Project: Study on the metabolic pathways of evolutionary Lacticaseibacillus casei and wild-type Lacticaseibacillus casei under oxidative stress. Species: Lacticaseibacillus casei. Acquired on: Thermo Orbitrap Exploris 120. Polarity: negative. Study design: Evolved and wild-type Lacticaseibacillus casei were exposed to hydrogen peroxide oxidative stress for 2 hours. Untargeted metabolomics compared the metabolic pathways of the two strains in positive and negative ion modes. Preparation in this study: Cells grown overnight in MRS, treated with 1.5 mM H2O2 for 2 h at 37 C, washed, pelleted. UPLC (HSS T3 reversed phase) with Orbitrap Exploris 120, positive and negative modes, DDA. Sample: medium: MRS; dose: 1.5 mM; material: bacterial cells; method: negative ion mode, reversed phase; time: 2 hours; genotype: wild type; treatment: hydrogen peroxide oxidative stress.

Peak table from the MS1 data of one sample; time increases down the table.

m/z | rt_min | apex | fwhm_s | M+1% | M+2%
267.0987 | 1.69 | 5.3e5 | 3 | - | -
121.0295 | 1.70 | 5.0e5 | 67 | - | -
294.1098 | 1.70 | 4.3e5 | 3 | - | -
483.2211 | 1.70 | 1.7e6 | 14 | - | -
259.0759 | 1.70 | 1.2e6 | 4 | 13 | -
274.1410 | 1.70 | 1.1e6 | 4 | 14 | -
330.1673 | 1.70 | 5.6e5 | 3 | - | -
115.0401 | 1.71 | 1.1e6 | 3 | - | -
341.1831 | 1.71 | 5.8e5 | 4 | 17 | -
349.1617 | 1.71 | 5.3e5 | 6 | 18 | -
295.0938 | 1.72 | 9.8e5 | 6 | - | -
71.0139 | 1.72 | 8.7e5 | 5 | - | -
119.0350 | 1.72 | 9.7e5 | 2 | - | -
957.4292 | 1.72 | 4.3e5 | 8 | 44 | 17
117.0194 | 1.73 | 1.2e6 | 2 | - | -
480.1739 | 1.73 | 5.5e5 | 3 | 21 | -
296.1002 | 1.74 | 8.2e5 | 4 | 13 | -
423.1523 | 1.74 | 9.1e5 | 3 | 22 | -
316.1880 | 1.75 | 5.0e5 | 3 | 17 | -
245.1144 | 1.76 | 2.2e6 | 3 | 12 | -
361.1729 | 1.76 | 5.9e5 | 3 | 13 | -
119.0350 | 1.76 | 9.6e5 | 3 | - | -
315.0658 | 1.76 | 5.0e5 | 4 | - | -
360.1413 | 1.76 | 4.5e5 | 5 | 18 | -
122.0248 | 1.76 | 4.5e5 | 10 | - | -
416.1788 | 1.77 | 5.0e5 | 8 | - | -
265.1195 | 1.77 | 4.6e5 | 3 | 19 | -
89.0267 | 1.77 | 1.1e6 | 1 | - | -
345.1779 | 1.78 | 2.8e6 | 3 | 17 | -
89.0207 | 1.78 | 4.5e5 | 6 | - | -
359.1572 | 1.78 | 4.3e5 | 6 | - | -
331.1624 | 1.78 | 5.8e5 | 5 | 16 | -
728.3230 | 1.78 | 4.2e5 | 11 | - | -
290.1148 | 1.78 | 1.4e6 | 4 | - | -
71.0140 | 1.78 | 8.3e5 | 3 | - | -
309.1095 | 1.78 | 6.8e5 | 3 | 12 | -
374.1569 | 1.78 | 4.4e5 | 3 | - | -
608.2690 | 1.79 | 1.1e6 | 25 | - | -
332.1465 | 1.79 | 5.9e5 | 3 | 17 | -
129.0194 | 1.80 | 8.6e5 | 2 | - | -
96.9696 | 1.81 | 2.4e6 | 3 | - | -
157.0620 | 1.81 | 6.1e5 | 4 | - | -
241.0831 | 1.81 | 4.6e5 | 5 | 13 | -
274.1410 | 1.82 | 1.6e6 | 3 | 15 | -
198.9364 | 1.82 | 1.3e6 | 40 | - | -
343.2100 | 1.82 | 4.3e5 | 4 | 14 | -
117.0194 | 1.83 | 1.0e6 | 2 | - | -
295.0938 | 1.83 | 7.2e5 | 4 | - | -
119.0350 | 1.83 | 8.4e5 | 4 | - | -
327.1676 | 1.83 | 8.2e5 | 8 | - | -
288.1567 | 1.84 | 1.5e6 | 4 | 12 | -
429.1452 | 1.84 | 4.9e5 | 8 | 25 | -
279.0988 | 1.84 | 1.1e6 | 3 | 16 | -
415.2312 | 1.84 | 7.6e5 | 3 | 24 | -
281.0893 | 1.84 | 7.5e5 | 4 | 14 | -
96.9696 | 1.85 | 2.3e6 | 22 | - | -
301.1519 | 1.85 | 6.3e5 | 6 | 14 | -
180.8997 | 1.85 | 4.6e5 | 33 | - | -
146.9387 | 1.85 | 1.5e6 | 40 | - | -
117.0194 | 1.85 | 1.0e6 | 2 | - | -
497.2368 | 1.85 | 9.7e5 | 6 | 25 | -
937.4521 | 1.85 | 5.4e5 | 8 | - | -
364.1990 | 1.86 | 2.3e6 | 11 | 19 | 3
258.1460 | 1.87 | 2.4e6 | 3 | 11 | -
119.0350 | 1.88 | 9.4e5 | 16 | - | -
566.2586 | 1.88 | 9.2e5 | 10 | - | -
346.1619 | 1.88 | 1.3e6 | 3 | 16 | -
452.1788 | 1.89 | 7.0e5 | 13 | 24 | -
440.1788 | 1.89 | 6.9e5 | 6 | - | -
102.9488 | 1.89 | 5.0e5 | 38 | - | -
235.9262 | 1.90 | 1.2e6 | 40 | - | -
117.0193 | 1.90 | 1.0e6 | 3 | - | -
302.1359 | 1.90 | 8.7e5 | 3 | 13 | -
164.8362 | 1.90 | 8.3e5 | 22 | - | -
195.8110 | 1.91 | 6.4e5 | 15 | - | -
207.9313 | 1.91 | 5.0e5 | 40 | - | -
122.0248 | 1.91 | 5.0e5 | 21 | - | -
480.1735 | 1.91 | 4.9e5 | 4 | 25 | -
312.0758 | 1.91 | 4.5e5 | 4 | - | -
374.0871 | 1.91 | 3.4e6 | 5 | 13 | 2
358.0922 | 1.91 | 5.8e5 | 5 | 14 | -
160.8421 | 1.92 | 2.6e6 | 23 | 3 | 92
190.9285 | 1.92 | 2.1e6 | 43 | - | -
357.2143 | 1.92 | 7.5e5 | 3 | 19 | -
332.1828 | 1.92 | 6.5e5 | 3 | 16 | -
276.0991 | 1.92 | 1.9e6 | 5 | 15 | -
197.8081 | 1.92 | 8.6e5 | 17 | - | -
199.8051 | 1.92 | 4.4e5 | 16 | - | -
373.1729 | 1.93 | 7.1e5 | 9 | 20 | -
338.1358 | 1.93 | 4.1e5 | 6 | 18 | -
286.1774 | 1.93 | 1.6e6 | 3 | 15 | -
117.0194 | 1.93 | 1.0e6 | 3 | - | -
249.0882 | 1.94 | 5.3e5 | 4 | 17 | -
244.1304 | 1.95 | 2.5e6 | 3 | 12 | -
277.1195 | 1.95 | 2.2e6 | 3 | 13 | -
318.1672 | 1.96 | 2.8e6 | 4 | 14 | -
330.1672 | 1.96 | 2.3e6 | 3 | - | -
426.0492 | 1.96 | 5.0e5 | 4 | - | -
332.1464 | 1.97 | 1.5e6 | 5 | - | -
388.1726 | 1.97 | 2.3e6 | 4 | 15 | -
115.0401 | 1.98 | 8.2e5 | 10 | - | -
117.0194 | 1.98 | 1.3e6 | 4 | - | -
600.2636 | 1.98 | 4.5e5 | 3 | 35 | -
372.1886 | 1.98 | 4.4e5 | 3 | - | -
360.1776 | 1.99 | 2.3e6 | 4 | 17 | -
616.2589 | 1.99 | 1.2e6 | 3 | 26 | -
554.2584 | 1.99 | 9.2e5 | 6 | 29 | -
559.2376 | 1.99 | 4.5e5 | 3 | 25 | -
129.0558 | 1.99 | 1.6e6 | 210 | - | -
389.1202 | 1.99 | 8.8e5 | 5 | 23 | -
545.1228 | 1.99 | 8.3e5 | 4 | 30 | -
324.1332 | 1.99 | 8.3e5 | 2 | - | -
653.2570 | 1.99 | 7.7e5 | 3 | 30 | 14
111.0088 | 1.99 | 7.6e5 | 2 | - | -
278.1036 | 1.99 | 5.0e5 | 6 | - | -
509.2368 | 2.00 | 2.3e6 | 6 | 32 | 9
471.2211 | 2.00 | 2.1e6 | 3 | 21 | 5
188.0565 | 2.00 | 1.8e6 | 4 | 8 | -
277.0598 | 2.00 | 1.2e6 | 3 | 12 | 38
128.0354 | 2.00 | 8.4e5 | 58 | - | -
403.1835 | 2.00 | 7.2e5 | 3 | 22 | -
336.1566 | 2.00 | 7.0e5 | 3 | 19 | -
694.2795 | 2.00 | 1.5e6 | 5 | 32 | -
91.0037 | 2.00 | 1.3e6 | 17 | - | -
352.1644 | 2.00 | 9.5e5 | 2 | 19 | 35
416.0207 | 2.00 | 8.1e5 | 7 | 22 | 33
474.0735 | 2.00 | 7.8e5 | 5 | 29 | -
287.0886 | 2.00 | 7.6e5 | 4 | 15 | -
406.1833 | 2.00 | 7.0e5 | 3 | 23 | -
342.1670 | 2.00 | 6.4e5 | 4 | - | -
627.2752 | 2.00 | 6.4e5 | 13 | 37 | -
99.0088 | 2.00 | 5.9e5 | 52 | - | -
343.1986 | 2.00 | 5.3e5 | 2 | - | -
377.1929 | 2.00 | 4.4e5 | 4 | 20 | -
217.1194 | 2.00 | 3.0e6 | 2 | 9 | -
344.1350 | 2.00 | 1.8e6 | 3 | 22 | -
302.1360 | 2.00 | 1.7e6 | 3 | 15 | -
593.1470 | 2.00 | 1.2e6 | 4 | 36 | 11
548.1492 | 2.00 | 9.5e5 | 3 | 29 | 17
437.0835 | 2.00 | 9.0e5 | 4 | 29 | -
328.1300 | 2.00 | 8.0e5 | 6 | - | -
301.1519 | 2.00 | 6.9e5 | 4 | 14 | -
241.0831 | 2.00 | 6.0e5 | 3 | - | -
427.0802 | 2.00 | 4.6e5 | 4 | - | -
315.1676 | 2.00 | 4.3e5 | 7 | 19 | -
419.0467 | 2.01 | 1.6e6 | 5 | 22 | -
213.1246 | 2.01 | 1.2e6 | 4 | 11 | -
712.2206 | 2.01 | 1.2e6 | 3 | 45 | -
232.0592 | 2.01 | 6.6e5 | 4 | - | -
311.0056 | 2.01 | 6.2e5 | 7 | - | -
497.2004 | 2.01 | 6.1e5 | 4 | - | -
428.0678 | 2.01 | 6.0e5 | 5 | - | -
544.1151 | 2.01 | 4.2e5 | 4 | - | -
299.9733 | 2.01 | 1.8e6 | 6 | - | -
192.0232 | 2.01 | 7.9e5 | 5 | - | -
310.1179 | 2.01 | 5.9e5 | 3 | - | -
113.0245 | 2.02 | 1.2e6 | 73 | 8 | -
129.0194 | 2.02 | 1.2e6 | 13 | - | -
180.0667 | 2.02 | 9.7e5 | 3 | - | -
214.0722 | 2.02 | 5.5e5 | 3 | - | -
196.0616 | 2.02 | 4.9e5 | 3 | - | -
341.1466 | 2.02 | 5.5e5 | 4 | - | -
318.0100 | 2.03 | 1.0e6 | 6 | - | -
188.0930 | 2.03 | 7.1e5 | 4 | 12 | -
421.0439 | 2.03 | 5.6e5 | 4 | 22 | -
626.2432 | 2.03 | 1.5e6 | 6 | - | -
129.0194 | 2.03 | 1.1e6 | 23 | - | -
301.9704 | 2.03 | 6.4e5 | 6 | - | -
655.7674 | 2.03 | 4.6e5 | 10 | 78 | -
298.1063 | 2.03 | 4.4e5 | 4 | - | -
289.9447 | 2.04 | 1.7e6 | 6 | 13 | 67
359.1573 | 2.04 | 1.2e6 | 5 | - | -
187.1089 | 2.04 | 6.5e5 | 4 | - | -
343.0784 | 2.04 | 5.0e5 | 5 | - | -
496.2168 | 2.04 | 4.6e5 | 10 | - | -
488.1778 | 2.04 | 4.5e5 | 7 | - | -
112.9857 | 2.05 | 7.2e5 | 14 | - | -
627.2459 | 2.05 | 4.6e5 | 6 | - | -
374.1570 | 2.05 | 6.1e5 | 5 | 17 | -
96.9601 | 2.09 | 2.9e6 | 4 | - | -
115.0401 | 2.10 | 6.9e5 | 121 | - | -
235.0726 | 2.11 | 1.1e6 | 4 | 15 | -
270.1097 | 2.11 | 5.1e5 | 5 | 15 | -
219.0776 | 2.14 | 3.1e6 | 5 | 12 | -
288.1567 | 2.14 | 1.9e6 | 4 | 15 | -
258.1460 | 2.14 | 7.6e5 | 4 | 12 | -
301.1519 | 2.15 | 9.0e5 | 4 | 15 | -
248.0333 | 2.15 | 8.9e5 | 4 | 11 | 33
387.1887 | 2.15 | 8.8e5 | 4 | 16 | -
212.0566 | 2.16 | 2.3e6 | 4 | 10 | -
117.0194 | 2.16 | 9.2e5 | 2 | - | -
71.0138 | 2.16 | 6.5e5 | 7 | - | -
119.0350 | 2.16 | 7.6e5 | 4 | - | -
117.0194 | 2.18 | 9.3e5 | 2 | - | -
96.9601 | 2.18 | 2.6e6 | 2 | - | -
122.0248 | 2.19 | 4.2e5 | 5 | - | -
244.1304 | 2.20 | 2.3e6 | 4 | 11 | -
467.1904 | 2.20 | 1.1e6 | 7 | 22 | -
296.1254 | 2.20 | 6.6e5 | 8 | 18 | -
96.9601 | 2.21 | 2.5e6 | 4 | - | -
332.1465 | 2.21 | 2.6e6 | 4 | 14 | 2
146.9387 | 2.21 | 1.5e6 | 12 | - | -
201.1246 | 2.22 | 4.9e5 | 4 | - | -
75.0088 | 2.22 | 3.3e6 | 1 | - | -
213.0882 | 2.22 | 9.4e5 | 5 | 14 | -
467.2255 | 2.22 | 6.2e5 | 6 | 26 | -
284.1618 | 2.22 | 5.1e5 | 5 | 16 | -
96.9696 | 2.23 | 1.7e6 | 4 | - | -
346.1619 | 2.23 | 1.8e6 | 4 | 14 | -
683.2642 | 2.23 | 4.1e5 | 8 | 36 | -
388.1719 | 2.23 | 1.0e6 | 4 | 18 | -
121.0295 | 2.24 | 4.3e5 | 2 | - | -
88.0040 | 2.24 | 5.9e5 | 129 | - | -
371.1936 | 2.25 | 5.7e5 | 5 | - | -
288.1566 | 2.27 | 9.4e5 | 5 | - | -
277.0831 | 2.27 | 2.5e6 | 5 | 14 | -
190.9286 | 2.28 | 2.1e6 | 41 | - | -
119.0350 | 2.28 | 7.1e5 | 7 | - | -
428.2152 | 2.29 | 1.1e6 | 5 | - | -
525.2319 | 2.29 | 6.1e5 | 7 | - | -
180.8997 | 2.29 | 4.3e5 | 39 | - | -
198.9365 | 2.29 | 1.4e6 | 43 | - | -
326.1361 | 2.30 | 9.0e5 | 6 | 16 | -
222.0773 | 2.31 | 1.6e6 | 6 | - | -
302.1359 | 2.31 | 7.0e5 | 4 | 16 | -
351.1440 | 2.32 | 5.1e5 | 4 | 14 | -
430.1945 | 2.32 | 9.3e5 | 5 | 20 | -
354.1307 | 2.32 | 8.3e5 | 6 | 17 | -
286.1774 | 2.32 | 7.3e5 | 4 | 15 | -
360.1776 | 2.32 | 5.5e5 | 4 | 18 | -
330.1673 | 2.34 | 1.5e6 | 4 | 12 | -
102.9488 | 2.34 | 4.9e5 | 40 | - | -
96.9601 | 2.34 | 2.3e6 | 3 | - | -
332.1829 | 2.35 | 1.2e6 | 4 | 16 | -
274.1410 | 2.35 | 5.7e5 | 3 | 11 | -
443.2262 | 2.36 | 1.3e6 | 4 | 20 | -
231.1352 | 2.36 | 4.8e5 | 4 | 14 | -
294.1187 | 2.36 | 4.3e5 | 3 | - | -
217.1195 | 2.37 | 1.3e6 | 4 | 10 | -
131.0350 | 2.37 | 1.2e6 | 7 | 7 | -
287.0338 | 2.37 | 4.6e5 | 4 | 15 | -
293.1145 | 2.38 | 2.4e6 | 4 | - | -
736.2902 | 2.38 | 5.3e5 | 6 | 36 | -
112.9863 | 2.38 | 5.0e5 | 2 | - | -
390.0821 | 2.39 | 3.5e6 | 10 | 14 | -
349.1618 | 2.39 | 7.0e5 | 5 | 23 | -
314.1359 | 2.39 | 1.2e6 | 5 | 18 | -
156.0667 | 2.39 | 1.2e6 | 5 | - | -
429.2106 | 2.39 | 9.1e5 | 5 | 21 | 6
119.0350 | 2.39 | 6.9e5 | 8 | - | -
201.0882 | 2.39 | 4.9e5 | 4 | - | -
75.0088 | 2.39 | 3.4e6 | 2 | - | -
272.1617 | 2.40 | 8.5e5 | 4 | 13 | -
294.1232 | 2.40 | 4.9e5 | 3 | - | -
96.9696 | 2.41 | 1.5e6 | 3 | - | -
403.1836 | 2.41 | 4.5e5 | 6 | 20 | -
96.9601 | 2.42 | 2.1e6 | 3 | - | -
318.1672 | 2.42 | 1.8e6 | 4 | 16 | -
309.1094 | 2.42 | 1.7e6 | 4 | - | -
121.0295 | 2.42 | 4.7e5 | 16 | - | -
117.0194 | 2.45 | 9.2e5 | 8 | - | -
301.1518 | 2.45 | 7.8e5 | 5 | 15 | -
359.1571 | 2.45 | 4.6e5 | 4 | 15 | -
316.1515 | 2.45 | 2.3e6 | 4 | 14 | -
244.1303 | 2.45 | 9.2e5 | 5 | - | -
129.0193 | 2.46 | 8.7e5 | 4 | - | -
72.9931 | 2.46 | 8.7e5 | 8 | - | -
316.1879 | 2.46 | 4.4e5 | 4 | 20 | -
96.9696 | 2.47 | 1.5e6 | 5 | - | -
207.9313 | 2.47 | 4.4e5 | 50 | - | -
325.0130 | 2.47 | 5.7e5 | 5 | 14 | -
291.0988 | 2.48 | 1.8e6 | 4 | 17 | -
131.0350 | 2.48 | 5.7e5 | 2 | - | -
187.8611 | 2.48 | 4.9e5 | 34 | - | -
385.9296 | 2.48 | 4.4e5 | 4 | 13 | 90
160.8421 | 2.48 | 3.3e6 | 37 | 3 | 104
96.9601 | 2.48 | 2.1e6 | 3 | - | -
164.8362 | 2.48 | 1.1e6 | 36 | - | -
122.0248 | 2.48 | 4.8e5 | 26 | - | -
398.2046 | 2.49 | 1.5e6 | 8 | 23 | -
129.0194 | 2.49 | 8.6e5 | 6 | - | -
611.2798 | 2.50 | 9.9e5 | 10 | - | -
355.1623 | 2.50 | 6.8e5 | 6 | - | -
245.1144 | 2.51 | 2.5e6 | 4 | 11 | -
259.1301 | 2.51 | 2.1e6 | 3 | 11 | -
227.1037 | 2.51 | 4.5e5 | 4 | 10 | -
96.9601 | 2.52 | 2.0e6 | 6 | - | -
101.0244 | 2.52 | 1.9e6 | 15 | - | -
315.1676 | 2.52 | 9.0e5 | 5 | 14 | -
117.0194 | 2.52 | 8.8e5 | 3 | - | -
71.0138 | 2.53 | 5.1e5 | 3 | - | -
302.1723 | 2.54 | 5.3e5 | 4 | 19 | -
642.2932 | 2.54 | 4.3e5 | 8 | - | -
96.9696 | 2.54 | 1.5e6 | 21 | - | -
351.1411 | 2.55 | 7.1e5 | 5 | 16 | -
131.0350 | 2.55 | 5.6e5 | 13 | - | -
331.1623 | 2.55 | 4.6e5 | 5 | - | -
88.9881 | 2.57 | 3.0e6 | 14 | - | -
119.0350 | 2.57 | 6.7e5 | 6 | - | -
197.8080 | 2.57 | 1.9e6 | 14 | 3 | 49
195.8110 | 2.57 | 1.6e6 | 14 | 3 | -
129.0194 | 2.57 | 7.8e5 | 2 | - | -
258.1460 | 2.58 | 1.6e6 | 5 | 12 | -
410.1683 | 2.58 | 1.4e6 | 7 | 20 | -
235.9262 | 2.58 | 1.2e6 | 55 | - | -
360.1776 | 2.58 | 1.1e6 | 3 | 21 | -
344.1827 | 2.58 | 4.4e5 | 7 | - | -
431.1785 | 2.59 | 6.7e5 | 5 | - | -
89.0272 | 2.60 | 6.8e5 | 2 | - | -
112.9857 | 2.61 | 7.1e5 | 9 | - | -
288.1566 | 2.61 | 3.3e6 | 4 | 13 | 2
117.0194 | 2.62 | 8.6e5 | 4 | - | -
96.9601 | 2.62 | 1.8e6 | 15 | - | -
366.5596 | 2.65 | 4.3e5 | 7 | 33 | -
99.0088 | 2.66 | 4.8e5 | 106 | - | -
274.1410 | 2.66 | 9.9e5 | 3 | 12 | -
430.1944 | 2.66 | 6.7e5 | 4 | - | -
526.2634 | 2.66 | 5.7e5 | 6 | 24 | -
302.1359 | 2.67 | 1.1e6 | 4 | 16 | -
117.0194 | 2.67 | 8.8e5 | 5 | 6 | -
270.1461 | 2.68 | 6.0e5 | 4 | 15 | -
673.3169 | 2.69 | 8.7e5 | 4 | 35 | 7
353.1467 | 2.70 | 2.5e6 | 4 | 16 | -
834.4237 | 2.70 | 9.1e5 | 7 | 45 | 14
72.9931 | 2.70 | 6.8e5 | 17 | - | -
316.1517 | 2.71 | 1.1e6 | 3 | 14 | -
201.1246 | 2.71 | 7.7e5 | 3 | 11 | -
371.2413 | 2.72 | 4.8e5 | 3 | 19 | -
279.1352 | 2.72 | 4.6e5 | 3 | 20 | -
443.1788 | 2.72 | 4.3e5 | 3 | 20 | -
315.1676 | 2.72 | 7.7e5 | 9 | 15 | -
341.1467 | 2.72 | 6.9e5 | 4 | - | -
212.0566 | 2.73 | 7.6e5 | 3 | - | -
632.7650 | 2.73 | 5.5e5 | 4 | 81 | -
346.1620 | 2.73 | 5.2e5 | 7 | 14 | -
819.4126 | 2.73 | 5.5e5 | 5 | 40 | 14
287.0338 | 2.73 | 5.4e5 | 3 | - | -
879.8524 | 2.73 | 4.5e5 | 5 | - | -
398.2047 | 2.74 | 9.1e5 | 4 | 18 | -
878.3493 | 2.74 | 2.1e6 | 5 | 89 | -
308.1255 | 2.74 | 1.5e6 | 3 | 14 | -
360.1776 | 2.74 | 7.4e5 | 3 | - | -
525.2318 | 2.74 | 4.7e5 | 6 | - | -
349.1618 | 2.75 | 1.2e6 | 4 | 16 | -
466.1942 | 2.75 | 6.8e5 | 4 | 20 | -
286.1775 | 2.75 | 5.0e5 | 3 | 17 | -
258.1461 | 2.75 | 2.2e6 | 3 | 12 | -
231.1352 | 2.75 | 1.2e6 | 3 | 15 | -
379.1726 | 2.75 | 6.0e5 | 4 | 18 | -
249.1359 | 2.75 | 4.3e5 | 3 | - | -
695.2995 | 2.76 | 1.4e6 | 4 | - | -
272.1618 | 2.76 | 6.6e5 | 3 | 15 | -
372.1888 | 2.76 | 4.3e5 | 6 | 17 | -
469.2421 | 2.76 | 8.1e5 | 2 | 24 | -
435.2364 | 2.76 | 5.7e5 | 3 | 25 | -
302.1724 | 2.77 | 6.5e5 | 3 | 15 | -
373.1730 | 2.77 | 6.3e5 | 4 | 17 | -
75.0088 | 2.78 | 3.5e6 | 8 | - | -
749.3597 | 2.78 | 1.9e6 | 3 | 38 | 9
669.2851 | 2.78 | 6.9e5 | 4 | 35 | 12
101.0244 | 2.78 | 1.6e6 | 1 | - | -
414.1995 | 2.79 | 8.3e5 | 6 | 23 | -
291.0989 | 2.79 | 4.8e5 | 3 | 16 | -
304.1516 | 2.79 | 5.4e5 | 3 | - | -
741.3909 | 2.79 | 4.8e5 | 2 | 36 | -
332.1464 | 2.79 | 4.2e5 | 3 | 22 | -
345.1779 | 2.80 | 2.5e6 | 2 | 14 | -
221.0933 | 2.80 | 1.4e6 | 2 | 13 | -
217.1194 | 2.80 | 8.0e5 | 3 | 8 | -
667.2696 | 2.80 | 6.6e5 | 4 | 34 | -
318.1672 | 2.80 | 4.8e5 | 3 | 13 | -
349.1513 | 2.80 | 6.4e5 | 3 | 20 | -
101.0244 | 2.80 | 1.5e6 | 3 | - | -
279.1352 | 2.80 | 1.3e6 | 2 | 16 | -
430.1943 | 2.80 | 9.2e5 | 3 | 19 | -
935.4224 | 2.80 | 4.7e5 | 2 | 45 | -
777.4019 | 2.81 | 1.5e6 | 3 | 40 | 10
886.3458 | 2.81 | 9.1e5 | 2 | 71 | -
632.2726 | 2.81 | 8.8e5 | 3 | - | -
393.1547 | 2.81 | 7.2e5 | 7 | 17 | 32
855.3489 | 2.81 | 5.1e5 | 3 | 38 | -
435.1883 | 2.81 | 1.4e6 | 2 | 23 | -
642.3221 | 2.81 | 9.7e5 | 2 | 33 | -
297.0859 | 2.81 | 5.8e5 | 3 | - | -
244.1304 | 2.82 | 2.6e6 | 2 | 13 | -
602.2799 | 2.82 | 8.9e5 | 2 | 29 | -
765.3068 | 2.82 | 4.9e5 | 3 | 38 | -
618.2632 | 2.82 | 2.7e6 | 2 | 33 | 8
973.3312 | 2.82 | 1.5e6 | 2 | 46 | 14
486.1622 | 2.82 | 1.1e6 | 2 | 43 | -
519.2312 | 2.82 | 4.9e5 | 8 | 31 | -
580.2739 | 2.83 | 9.0e5 | 3 | - | -
461.1891 | 2.83 | 8.6e5 | 3 | 19 | -
777.3048 | 2.83 | 5.8e5 | 2 | 78 | -
542.2584 | 2.83 | 4.4e5 | 2 | 23 | -
188.0565 | 2.83 | 4.3e5 | 4 | - | -
699.3439 | 2.83 | 3.3e6 | 2 | 37 | 10
697.3168 | 2.83 | 9.1e5 | 2 | 40 | -
696.2971 | 2.83 | 6.2e5 | 3 | - | -
398.2045 | 2.84 | 1.5e6 | 3 | 20 | -
